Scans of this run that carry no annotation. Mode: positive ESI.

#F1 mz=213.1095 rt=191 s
MAJOR (40-100%): 213.1121
MODERATE (10-40%): 195.1252 129.0897 84.9593 177.1121 140.9244
MINOR (0-10%): 125.9713 139.1301 107.0704 184.0281 157.8881 181.0387 117.0700 139.0108

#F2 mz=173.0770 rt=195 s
MAJOR (40-100%): 173.0793
MODERATE (10-40%): 149.9403 150.0165
MINOR (0-10%): 151.0228 105.0685 113.9792 132.0992 131.9322 120.0589 130.9688 133.9334 154.9170 88.0137

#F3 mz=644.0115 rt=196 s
MAJOR (40-100%): 644.0159
MODERATE (10-40%): 299.1390 426.4329 339.2213 594.7173 641.5133 609.3649 158.1183 406.8724 552.3179 641.0150
MINOR (0-10%): 622.0234 598.2425 318.9053 551.5004 328.7703 499.2357 330.9707

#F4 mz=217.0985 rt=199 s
MAJOR (40-100%): 194.9461 212.9468 176.9276 207.0862 151.9446 199.1787 194.1056

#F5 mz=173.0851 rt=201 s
MAJOR (40-100%): 150.0127 132.0008 168.0281 122.0269 132.9125 102.0359
MODERATE (10-40%): 83.0860 125.0563 131.9297 157.0656 133.0639 131.9530 129.0695 149.9411 154.0728

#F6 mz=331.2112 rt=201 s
MAJOR (40-100%): 331.2087
MODERATE (10-40%): 329.1923
MINOR (0-10%): 82.8970 253.9760 202.9280 283.9156 329.2486 290.0407 277.1722 181.1222 108.0240 255.0961 217.0141 276.2085 189.0959 213.9024 139.0779 124.0832

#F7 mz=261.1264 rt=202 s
MAJOR (40-100%): 74.9302 240.9396 163.9724 176.9327 173.9294 161.0333 194.9502 203.0345 153.0920

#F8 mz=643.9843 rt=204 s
MAJOR (40-100%): 516.4251 326.9783 472.9344 493.4226 366.0201 504.9964 584.9388 288.9377 559.4513 335.8018 335.9880 641.0131 407.9777 459.9874 477.9901 582.3136 419.8317 331.0295

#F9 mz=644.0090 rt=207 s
MAJOR (40-100%): 644.0075
MODERATE (10-40%): 601.9991 436.1830 457.9966 408.0981
MINOR (0-10%): 450.9968 367.1456 133.0879 447.4891 136.9212 483.3278 567.4337 583.7539 440.7925 530.7725 416.7625 506.2280 317.0276

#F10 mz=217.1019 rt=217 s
MAJOR (40-100%): 217.1041
MODERATE (10-40%): 212.9697 195.9677 176.0437
MINOR (0-10%): 187.1267 199.9548 112.9925 153.0908 167.0916 170.9820 174.0338 80.9494 195.0112 156.0905 198.1821 151.9383 192.9043

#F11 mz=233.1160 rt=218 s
MAJOR (40-100%): 182.0796 149.0196 220.9301 115.0775 154.1143 221.0344 171.0007 164.0212 165.1248 213.0824
MODERATE (10-40%): 228.9658

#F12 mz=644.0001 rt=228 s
MAJOR (40-100%): 644.0072
MODERATE (10-40%): 401.9845 507.0347 372.0136 604.3068 641.5165 352.9406 396.3467
MINOR (0-10%): 640.9904 215.0707 360.1215 531.9073 223.0990 435.9878 487.5004 562.9915 383.0817 591.3063

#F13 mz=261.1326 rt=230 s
MAJOR (40-100%): 261.1344
MODERATE (10-40%): 175.0563 125.9819
MINOR (0-10%): 178.9111 101.0001 178.9482 172.9496 141.0709 161.9768 259.1041 201.0433 84.9604

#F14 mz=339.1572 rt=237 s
MAJOR (40-100%): 339.1589
MINOR (0-10%): 302.0465 284.9860 316.8931 321.9517 216.9822 257.0923 258.1380 294.8926 158.9193 171.1434 322.0706 210.9551 315.2006 229.0083 279.1584 282.1754 297.8864

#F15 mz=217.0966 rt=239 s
MAJOR (40-100%): 203.0056 212.0302 206.9916 146.9949 212.9552 131.0894

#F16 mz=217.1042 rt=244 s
MAJOR (40-100%): 217.1039
MINOR (0-10%): 213.0023 118.0044 155.0671 134.8860 177.0062 133.9661 170.1574

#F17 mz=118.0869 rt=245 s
MAJOR (40-100%): 118.0865
MODERATE (10-40%): 118.1212
MINOR (0-10%): 117.0713 117.0879

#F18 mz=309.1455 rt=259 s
MAJOR (40-100%): 309.1473
MODERATE (10-40%): 211.1556 210.1531
MINOR (0-10%): 275.2121 218.1499 99.1217 127.1508 191.0311 175.9873 243.9927 89.0623 117.0696 252.1016 254.8807 307.2188 128.9983 220.9950 125.0975

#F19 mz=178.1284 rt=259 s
MAJOR (40-100%): 119.0525 89.0579 136.9342 135.1183 92.0613 140.0008 172.9537 144.0870 130.9993 118.9245 128.0607 163.0148 141.0588 137.0566 74.9303

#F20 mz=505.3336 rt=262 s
MAJOR (40-100%): 505.3328
MINOR (0-10%): 143.0518 213.1532 267.1520 82.9449 359.2323 386.8232 117.0948 502.3807 288.8705 441.4583 464.8176 485.3662 416.9650 419.1851 472.4609 161.1176 203.1719

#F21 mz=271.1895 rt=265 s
MAJOR (40-100%): 271.1891
MODERATE (10-40%): 117.0720 213.9151
MINOR (0-10%): 203.0105 240.0817 219.0945 268.9989 159.0209 247.8537 208.9325 223.0961 236.9129 242.9337 224.9466 202.8684 248.9634 82.9806

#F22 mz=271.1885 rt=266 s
MAJOR (40-100%): 271.1857
MINOR (0-10%): 91.0557 109.0900 122.9696 234.8247 193.1098 268.0426 168.9913 185.0095 222.9451 224.9368 142.9547 197.1233 229.0260 171.0282 203.1818 129.0917 135.0214

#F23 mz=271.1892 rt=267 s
MAJOR (40-100%): 271.1894
MODERATE (10-40%): 133.1017
MINOR (0-10%): 255.0894 212.9310 246.9974 83.0834 210.8628 253.1682 230.1432 117.0650 109.0633 228.9586 255.1580 214.0842 238.9586

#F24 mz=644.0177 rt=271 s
MAJOR (40-100%): 644.0117
MODERATE (10-40%): 129.1065 402.0785
MINOR (0-10%): 581.9003 343.2282 436.2140 499.0421 223.0512 511.3163 456.1031 495.0097 623.0480 641.0187 381.1835 474.4081 588.0335 117.9931 417.0129

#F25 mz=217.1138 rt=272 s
MAJOR (40-100%): 117.0705 174.0580 177.0573 109.0997 172.9898
MODERATE (10-40%): 200.8544 136.9320 84.9592 149.0123

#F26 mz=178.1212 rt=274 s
MAJOR (40-100%): 178.1238
MODERATE (10-40%): 119.0493
MINOR (0-10%): 149.0122 121.0618 131.0001 174.0034 163.0037 120.0530 91.0537

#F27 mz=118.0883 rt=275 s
MAJOR (40-100%): 118.0874
MINOR (0-10%): 91.0551 85.9434

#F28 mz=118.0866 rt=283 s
MAJOR (40-100%): 118.0866
MINOR (0-10%): 97.0286

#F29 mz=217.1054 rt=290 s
MAJOR (40-100%): 217.1059
MINOR (0-10%): 183.9201 107.0895 116.0590 121.0883 173.0087 176.0686 158.9866 211.0622 204.0929 172.9462 206.0768

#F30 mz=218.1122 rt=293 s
MAJOR (40-100%): 218.1150 172.9518 205.0984 159.0663 171.9862 145.0389 180.0888 205.9544 131.0843
MODERATE (10-40%): 117.0736 174.8964

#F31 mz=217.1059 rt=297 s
MAJOR (40-100%): 217.1062
MINOR (0-10%): 147.0814 203.0854 214.0081 195.1090 136.9580 167.0229 95.0838 188.9781 205.1206 194.9373

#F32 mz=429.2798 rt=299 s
MAJOR (40-100%): 429.2802
MODERATE (10-40%): 164.9313 237.0435
MINOR (0-10%): 311.2901 80.9489 87.0430 200.0315 328.1671 336.7411 143.0123 192.9156 390.9894 146.1113 175.1432 204.9173 217.0478 249.9660 253.0844

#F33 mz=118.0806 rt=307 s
MAJOR (40-100%): 115.0557 100.0786 101.0606

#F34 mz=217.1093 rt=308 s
MAJOR (40-100%): 182.0387 132.8888 146.9980 165.9506 155.9739 162.9766 130.9800 98.9938 174.0934 139.0144

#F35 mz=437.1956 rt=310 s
MAJOR (40-100%): 437.1960
MODERATE (10-40%): 317.9192 393.1983 230.8899 294.1733
MINOR (0-10%): 99.0807 227.1989 102.0534 388.0558 135.0811 345.1407 245.0098 143.0113 389.9093 434.9974 231.8400 435.2310 87.0454

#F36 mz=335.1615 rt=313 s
MAJOR (40-100%): 335.1615
MODERATE (10-40%): 266.0221 333.1523
MINOR (0-10%): 306.9324 233.2230 89.0572 136.9725 149.0625 267.0953 147.0768 219.0805 238.8958 279.9843 329.1563 286.0022 146.9780 209.0682 165.0877

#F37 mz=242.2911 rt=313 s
MAJOR (40-100%): 217.0429 219.0053 151.0756 195.9382 221.0990 223.1695 148.9967 200.0226 226.1882 170.1085 97.0280 132.8754 215.0441 121.0988

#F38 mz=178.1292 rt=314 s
MAJOR (40-100%): 119.0480
MODERATE (10-40%): 147.0860 132.0454 104.0073

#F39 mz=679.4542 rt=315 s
MAJOR (40-100%): 679.4591
MODERATE (10-40%): 618.0103
MINOR (0-10%): 355.2482 306.0051 609.0504 645.7578 432.0898 215.0545 229.0273 347.1654 251.0978 552.9257 464.3474 636.0268 617.6196 461.1820 518.9037 308.7447

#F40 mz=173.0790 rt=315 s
MAJOR (40-100%): 173.0774
MODERATE (10-40%): 131.9338 132.8909
MINOR (0-10%): 154.1271 133.1021 79.0463 108.9143 132.0051 155.9747 169.9842 137.0919 148.9466

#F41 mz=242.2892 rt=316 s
MAJOR (40-100%): 242.2859
MODERATE (10-40%): 85.1010
MINOR (0-10%): 211.1532 119.0878 217.0254 155.1308 114.9167 227.1306

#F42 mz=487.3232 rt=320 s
MAJOR (40-100%): 487.3210
MODERATE (10-40%): 452.5039 163.0128
MINOR (0-10%): 278.1434 475.5260 411.2268 445.2755 445.9876 485.1499 325.9987 338.9853 359.2090 419.1793 128.9864 245.1161 171.0664 298.2209 383.1280

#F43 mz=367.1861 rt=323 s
MAJOR (40-100%): 367.1894
MINOR (0-10%): 173.0728 187.0412 220.8804 193.8589 365.1351 292.9453 342.2326 365.1978 259.0901 364.8414 116.9624 173.9448 191.1777 365.2305 263.1398

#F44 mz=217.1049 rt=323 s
MAJOR (40-100%): 217.1037
MODERATE (10-40%): 194.0851 175.0053
MINOR (0-10%): 195.0217 129.0690 169.9478 172.0795 107.0692 139.0671

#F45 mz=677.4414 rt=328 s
MAJOR (40-100%): 677.4474
MINOR (0-10%): 312.0207 366.1776 541.1940 589.0121 159.1038 367.1060 474.3014 571.9288 634.9869 277.7037 282.1523 673.9226 367.1928 566.8460 350.0741 465.3525 364.9060

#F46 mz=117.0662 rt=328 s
MAJOR (40-100%): 117.0672 115.4977
MODERATE (10-40%): 76.9330

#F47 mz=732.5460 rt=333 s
MAJOR (40-100%): 732.5539 175.1314 117.0921
MODERATE (10-40%): 118.0800 97.0628 359.1793 677.0154 207.0064 693.7188 164.9302 241.0743 279.1639 233.1775 617.8354 716.5508 103.0488 343.1847 627.0573

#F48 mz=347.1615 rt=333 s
MAJOR (40-100%): 347.1597
MODERATE (10-40%): 242.0035 305.9567 193.1016
MINOR (0-10%): 242.9566 131.0662 141.0534 170.8568 280.9720 260.0763 345.1073 329.2211 328.2760 243.8439

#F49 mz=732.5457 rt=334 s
MAJOR (40-100%): 732.5532
MODERATE (10-40%): 175.1323 250.9734 118.0960 386.3854 136.0109 233.1828 312.8662 99.0824 349.2820 708.2684 715.5214 173.1180 115.0742 344.1537 265.1371 442.1555 729.9764

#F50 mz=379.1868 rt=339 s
MAJOR (40-100%): 372.8884 200.1161 355.1401 89.0595 129.0592 335.1056 363.2909 343.0980 214.9203 335.2108 355.9861 239.1475 221.9332 266.9029 309.0524 377.1764

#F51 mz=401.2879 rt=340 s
MAJOR (40-100%): 401.2904
MODERATE (10-40%): 247.9328
MINOR (0-10%): 339.2446 152.1026 399.3143 179.0969 354.9625 366.9977 227.0059 335.1147 355.2077 175.0336 378.0178 399.2650 230.1340 243.0247 327.1548 245.1259

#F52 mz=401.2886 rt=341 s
MAJOR (40-100%): 401.2910
MODERATE (10-40%): 125.0182 133.9697 347.4296 211.0548 139.0099 303.1499 359.9981
MINOR (0-10%): 399.2475 164.0380 367.0018 155.0064 332.9684 247.9381 242.0161 269.1895 339.1490 115.9571

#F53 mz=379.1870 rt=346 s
MAJOR (40-100%): 379.1907
MODERATE (10-40%): 197.9307 204.1854 171.1447
MINOR (0-10%): 188.9270 77.0054 239.1567 189.9601 293.0846 359.2155 192.8880 239.0455 214.9586 377.1351 200.0760 226.9446 228.1975 211.1086

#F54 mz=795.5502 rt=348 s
MAJOR (40-100%): 795.5433
MODERATE (10-40%): 164.9205 622.2753 617.4489 420.9402 433.0852
MINOR (0-10%): 793.0048 95.8699 408.9753 556.9863 163.9464 497.3150 680.7617 308.7957 747.0471 400.9855 746.3933 472.8379

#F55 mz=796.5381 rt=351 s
MAJOR (40-100%): 780.8284 275.9959 511.1880 735.0148 790.5920 276.9099 515.2443 785.3703 760.2186 740.3521 787.8717 240.9463 417.0524 331.1982 589.3926 765.5099 536.7485 614.8458

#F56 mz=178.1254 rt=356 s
MAJOR (40-100%): 178.1237
MODERATE (10-40%): 119.0494 91.0555
MINOR (0-10%): 150.9014 120.0519 143.0220

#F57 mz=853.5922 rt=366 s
MAJOR (40-100%): 853.5876
MODERATE (10-40%): 850.6321 177.1133 810.9783
MINOR (0-10%): 562.2531 470.8906 487.2203 748.7468 849.6069 678.3334 761.1336 357.0081 442.7840 397.1044 463.0176 667.6725 213.1112 264.9164

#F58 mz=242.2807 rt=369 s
MAJOR (40-100%): 135.0790 139.1122 226.1162 192.0126

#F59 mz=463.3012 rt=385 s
MAJOR (40-100%): 463.3062
MINOR (0-10%): 401.0443 424.9129 226.0369 419.1202 433.1721 282.9881 421.0654 461.2856 387.1974 233.1681 443.2667 453.7713

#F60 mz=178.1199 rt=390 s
MAJOR (40-100%): 178.1229
MODERATE (10-40%): 119.0504
MINOR (0-10%): 136.0627 134.9542

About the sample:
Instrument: maXis
Study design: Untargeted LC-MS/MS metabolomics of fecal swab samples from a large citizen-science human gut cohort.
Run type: blank
Study: AmericanGut3K dataset
MassIVE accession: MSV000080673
